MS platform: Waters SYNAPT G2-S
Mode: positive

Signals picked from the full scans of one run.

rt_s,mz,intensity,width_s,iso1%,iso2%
46,219.048,1.1e2,13,-,-
46,234.928,1.4e2,7,-,-
46,363.771,1.1e2,7,-,-
47,102.008,3.5e2,5,-,-
47,95.969,3.4e2,25,-,-
47,234.852,1.7e2,11,-,-
47,149.901,1.5e2,18,-,-
47,145.030,1.3e2,6,-,-
49,161.090,2.3e2,10,-,-
49,239.879,1.7e2,13,-,-
49,131.999,1.5e2,12,-,-
49,114.943,7.7e1,10,-,-
49,179.984,2.8e2,10,-,-
49,244.856,2.4e2,13,-,-
49,138.966,1.9e2,5,-,-
49,187.916,1.8e2,25,-,-
49,101.962,1.7e2,10,-,-
49,280.858,1.6e2,9,-,-
49,173.071,1.4e2,14,-,-
49,412.747,1.3e2,13,-,-
50,151.916,2.1e2,7,-,-
50,275.873,2.1e2,17,-,-
50,243.870,1.5e2,8,-,-
52,268.899,3.0e2,8,-,-
52,183.106,2.7e2,12,-,-
52,199.171,1.3e2,20,-,-
52,185.916,1.2e2,9,-,-
52,281.089,7.5e1,7,-,-
53,348.055,1.6e2,7,-,-
53,122.054,1.6e2,7,-,-
53,141.929,1.6e2,22,-,-
53,201.857,1.5e2,9,-,-
54,108.957,4.1e2,5,-,-
54,157.995,1.1e2,8,-,-
55,171.143,2.9e2,5,-,-
55,219.927,2.1e2,10,-,-
55,194.929,1.5e2,7,-,-
56,141.977,3.6e2,4,-,-
56,169.899,3.2e2,11,-,-
56,191.135,1.8e2,4,-,-
56,219.889,1.5e2,9,-,-
57,140.955,3.2e2,4,-,-
57,156.036,2.2e2,10,-,-
57,177.951,1.8e2,11,-,-
57,275.879,1.7e2,10,-,-
57,152.896,1.2e2,6,-,-
57,105.029,6.6e1,9,-,-
58,167.908,3.2e2,7,-,-
58,161.005,2.6e2,8,-,-
58,66.016,2.4e2,5,-,-
58,80.942,1.1e2,9,-,-
59,136.925,8.0e2,8,-,-
59,186.892,3.4e2,7,-,-
59,82.011,3.4e2,6,-,-
59,213.879,3.4e2,7,-,-
59,201.879,3.2e2,27,-,-
59,134.937,2.0e2,7,-,-
59,121.966,1.5e2,30,-,-
59,197.119,1.3e2,7,-,-
60,392.799,2.8e2,7,-,-
60,125.981,2.6e2,13,-,-
60,161.974,2.3e2,5,-,-
60,184.879,2.2e2,8,-,-
60,203.912,2.0e2,5,-,-
60,334.900,9.2e1,3,-,-
61,282.892,1.7e2,11,-,-
61,202.887,1.6e2,11,-,-
62,350.876,1.5e2,13,-,-
62,156.884,1.4e2,15,-,-
62,269.860,1.2e2,7,-,-
62,272.933,4.2e2,6,-,-
62,413.248,3.9e2,10,-,-
62,424.880,3.5e2,8,-,-
62,253.900,2.9e2,6,-,-
62,356.898,2.3e2,6,-,-
62,140.063,2.1e2,10,-,-
62,492.866,1.6e2,7,-,-
65,424.876,6.8e2,6,-,-
65,236.896,4.5e2,8,-,-
65,275.881,3.5e2,6,-,-
65,164.924,3.3e2,7,-,-
65,308.858,3.0e2,8,-,-
65,242.913,2.8e2,6,-,-
65,306.881,2.1e2,6,-,-
65,70.939,2.0e2,19,-,-
66,301.063,4.4e2,9,23,-
66,294.927,4.2e2,6,-,-
66,240.873,3.5e2,6,-,-
66,405.830,1.5e2,6,-,-
66,229.132,1.3e2,12,-,-
67,285.870,2.0e2,9,-,-
67,353.819,1.5e2,9,-,-
68,421.802,1.3e2,7,-,-
68,179.056,2.0e2,6,-,-
68,173.072,1.7e2,21,-,-
68,197.120,1.4e2,10,-,-
68,239.877,1.3e2,4,-,-
68,179.981,1.1e2,12,-,-
69,307.848,2.0e2,18,-,-
69,331.832,1.2e2,4,-,-
